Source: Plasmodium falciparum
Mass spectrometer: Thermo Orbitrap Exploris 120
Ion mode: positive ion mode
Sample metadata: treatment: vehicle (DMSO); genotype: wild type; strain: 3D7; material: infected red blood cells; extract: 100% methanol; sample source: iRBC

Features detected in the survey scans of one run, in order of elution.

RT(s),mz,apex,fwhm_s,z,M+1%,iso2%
585,244.129,1.3e6,16,-,-,-
585,267.120,7.9e5,10,-,-,-
585,481.246,2.5e5,10,-,-,-
586,117.068,6.9e5,14,-,-,-
586,231.134,5.1e5,19,-,-,-
586,331.254,3.9e5,20,2,31,-
586,498.281,3.3e5,12,-,-,-
586,679.561,2.4e5,16,-,-,-
586,542.428,2.3e5,83,-,-,-
587,342.239,9.1e5,12,-,-,-
587,731.240,9.0e5,13,1,58,-
587,453.323,8.2e5,171,-,-,-
587,488.297,4.5e5,13,-,-,-
587,474.104,3.9e5,14,-,-,-
587,526.874,2.7e5,20,-,-,-
587,657.349,2.5e5,19,-,-,-
588,116.074,9.2e5,5,-,-,-
588,513.126,8.2e5,12,1,21,-
588,370.164,5.2e5,11,-,-,-
588,855.476,3.9e5,17,-,-,-
588,116.076,3.2e5,15,-,-,-
588,284.099,2.8e5,13,-,-,-
588,116.064,2.5e5,16,-,-,-
588,570.459,2.4e5,36,-,-,-
589,116.068,1.3e6,4,-,-,-
589,479.271,2.3e5,22,-,-,-
590,612.182,7.4e5,136,-,-,-
590,537.166,6.5e5,17,1,54,-
590,526.372,4.3e5,5,-,-,-
590,116.075,3.9e5,15,-,-,-
591,760.311,7.4e5,7,-,-,-
591,340.273,6.1e5,28,-,-,-
591,213.095,4.1e5,9,-,-,-
591,227.183,3.5e5,19,-,-,-
591,329.154,3.4e5,13,-,-,-
591,699.257,2.5e5,114,-,-,-
591,229.181,2.4e5,13,-,-,-
592,223.634,6.9e5,16,2,31,-
592,133.133,6.3e5,99,-,-,-
592,257.067,4.1e5,16,-,-,-
592,322.107,3.1e5,14,-,-,-
593,116.074,1.1e6,5,-,-,-
593,173.092,1.1e6,17,-,-,-
593,227.169,3.9e5,12,-,-,-
593,760.200,2.8e5,12,-,-,-
594,256.082,1.4e6,12,1,13,-
594,446.261,7.8e5,20,-,-,-
594,277.083,3.6e5,19,-,-,-
594,384.180,3.2e5,16,-,-,-
594,318.130,2.4e5,19,-,-,-
595,466.189,6.4e5,16,-,-,-
595,760.758,3.8e5,20,-,-,-
595,247.058,3.4e5,12,-,-,-
595,252.144,2.8e5,57,-,-,-
596,200.176,2.2e6,17,-,-,-
596,349.118,6.8e5,19,-,-,-
596,257.097,5.7e5,18,-,-,-
596,158.092,3.2e5,11,-,-,-
596,613.182,2.8e5,56,1,63,-
597,717.468,4.0e5,36,-,-,-
597,344.291,2.5e5,66,-,-,-
598,104.071,2.3e6,13,-,-,-
598,395.215,7.1e5,33,-,-,-
598,343.307,2.9e5,33,-,-,-
599,341.764,1.5e6,107,-,-,-
599,146.980,8.1e5,16,-,-,-
599,227.168,3.6e5,49,-,-,-
599,684.383,3.4e5,6,-,-,-
599,192.087,3.3e5,13,-,-,-
599,191.103,3.1e5,11,-,-,-
599,447.265,2.6e5,14,-,-,-
599,350.268,2.4e5,7,-,-,-
600,276.196,1.4e6,147,-,-,-
600,234.108,6.8e5,15,-,-,-
600,289.049,3.8e5,25,-,-,-
600,414.191,3.7e5,11,-,-,-
600,407.111,3.0e5,13,-,-,-
600,333.169,2.9e5,24,-,-,-
600,352.118,2.8e5,16,-,-,-
601,538.218,9.9e5,14,1,23,-
601,366.133,6.4e5,12,-,-,-
601,340.273,5.5e5,18,2,46,-
601,259.092,3.2e5,14,-,-,-
601,201.179,3.1e5,18,-,-,-
601,484.386,2.6e5,35,-,-,-
602,428.276,3.7e5,22,-,-,-
602,364.719,2.7e5,13,-,-,-
602,340.750,2.4e5,19,-,-,-
603,250.051,1.1e6,20,-,-,-
603,361.208,3.7e5,17,-,-,-
603,119.126,3.5e5,60,-,-,-
603,855.351,3.1e5,24,-,-,-
603,414.162,2.9e5,15,-,-,-
603,423.209,2.7e5,9,-,-,-
603,400.133,2.6e5,9,-,-,-
604,489.267,1.4e6,14,1,24,-
604,144.102,1.2e6,11,-,-,-
604,684.482,4.9e5,12,-,-,-
604,303.166,4.7e5,11,-,-,-
604,378.151,4.0e5,15,-,-,-
604,464.335,3.2e5,20,-,-,-
604,387.134,3.0e5,16,-,-,-
604,86.071,2.9e5,48,-,-,-
604,198.149,2.5e5,103,-,-,-
605,203.103,1.5e6,14,1,12,-
605,136.076,9.2e5,15,-,-,-
605,274.187,6.3e5,14,-,-,-
605,260.149,3.8e5,12,-,-,-
605,855.601,2.6e5,5,-,-,-
605,726.576,2.5e5,80,-,-,-
605,259.165,2.5e5,101,-,-,-
606,229.182,3.3e5,24,-,-,-
606,265.085,2.7e5,15,-,-,-
606,724.570,1.9e6,86,-,-,-
606,74.096,1.4e6,85,-,-,-
606,760.424,5.9e5,13,-,-,-
606,679.549,4.2e5,10,-,-,-
606,684.783,2.8e5,12,-,-,-
607,165.055,2.1e6,14,1,12,-
607,145.097,4.1e5,150,-,-,-
607,188.035,3.7e5,9,-,-,-
607,227.168,3.6e5,16,-,-,-
607,797.250,3.4e5,12,-,-,-
607,514.299,3.2e5,10,-,-,-
607,679.481,2.6e5,27,-,-,-
608,406.132,8.4e5,9,1,20,-
608,231.098,5.9e5,42,-,-,-
608,617.220,4.0e5,8,-,-,-
608,453.316,2.7e5,18,-,-,-
608,340.242,2.7e5,22,-,-,-
608,245.150,2.3e5,20,-,-,-
609,314.085,3.3e5,11,-,-,-
609,566.428,2.6e5,17,-,-,-
609,473.177,2.4e5,8,-,-,-
609,290.135,2.4e5,13,-,-,-
610,166.089,2.1e6,102,-,-,-
610,175.108,4.8e5,15,-,-,-
610,470.261,3.6e5,13,-,-,-
610,235.634,3.5e5,16,-,-,-
610,518.246,2.8e5,13,-,-,-
611,413.289,9.7e5,156,-,-,-
611,270.120,8.3e5,12,-,-,-
611,384.150,5.9e5,14,-,-,-
611,632.289,5.1e5,15,-,-,-
611,453.370,4.5e5,78,-,-,-
611,571.312,3.6e5,15,-,-,-
611,565.225,3.5e5,9,-,-,-
611,672.360,3.4e5,8,-,-,-
611,463.278,2.9e5,12,-,-,-
611,161.092,2.7e5,47,-,-,-
611,684.382,2.5e5,8,-,-,-
611,433.310,2.4e5,14,-,-,-
612,457.269,1.8e6,11,1,19,-
612,212.088,9.2e5,24,-,-,-
612,340.246,7.2e5,55,2,41,-
612,393.169,4.9e5,16,-,-,-
613,377.141,9.4e5,14,-,-,-
613,274.092,7.2e5,15,-,-,-
613,340.775,2.4e5,16,-,-,-
614,462.276,1.6e6,14,-,-,-
614,189.123,3.7e5,14,-,-,-
614,780.650,2.6e5,7,-,-,-
615,760.645,6.6e5,8,-,-,-
615,475.873,3.4e5,35,-,-,-
616,686.099,8.1e5,28,-,-,-
616,73.903,5.6e5,5,-,-,-
616,679.548,4.2e5,9,-,-,-
616,195.123,3.2e5,27,-,-,-
616,124.087,2.7e5,35,-,-,-
617,1011.180,5.8e5,14,-,-,-
617,637.135,3.6e5,13,-,-,-
617,320.091,3.4e5,16,-,-,-
617,231.111,3.4e5,15,-,-,-
617,626.234,2.5e5,5,-,-,-
617,88.076,1.2e6,93,-,-,-
617,143.045,5.0e5,11,-,-,-
617,747.573,3.2e5,32,-,-,-
617,686.347,2.6e5,9,-,-,-
618,247.129,5.8e5,16,-,-,-
618,227.183,3.8e5,22,-,-,-
618,811.604,3.5e5,24,-,-,-
618,213.087,3.1e5,16,-,-,-
618,760.758,2.5e5,9,-,-,-
619,73.903,1.0e6,4,-,-,-
619,345.078,9.9e5,18,-,-,-
619,704.579,7.5e5,27,1,26,-
619,84.510,6.5e5,28,-,-,-
619,340.273,6.3e5,20,-,-,-
619,785.653,3.8e5,20,-,-,-
619,313.114,3.6e5,15,-,-,-
619,518.293,3.1e5,18,-,-,-
619,756.554,2.6e5,28,-,-,-
619,1012.183,2.4e5,14,-,-,-
620,360.224,2.3e6,20,1,19,-
620,242.629,5.7e5,15,-,-,-
620,335.064,4.2e5,16,-,-,-
620,361.118,3.7e5,12,-,-,-
620,760.870,3.7e5,8,-,-,-
620,84.622,2.9e5,28,-,-,-
620,687.201,2.8e5,42,-,-,-
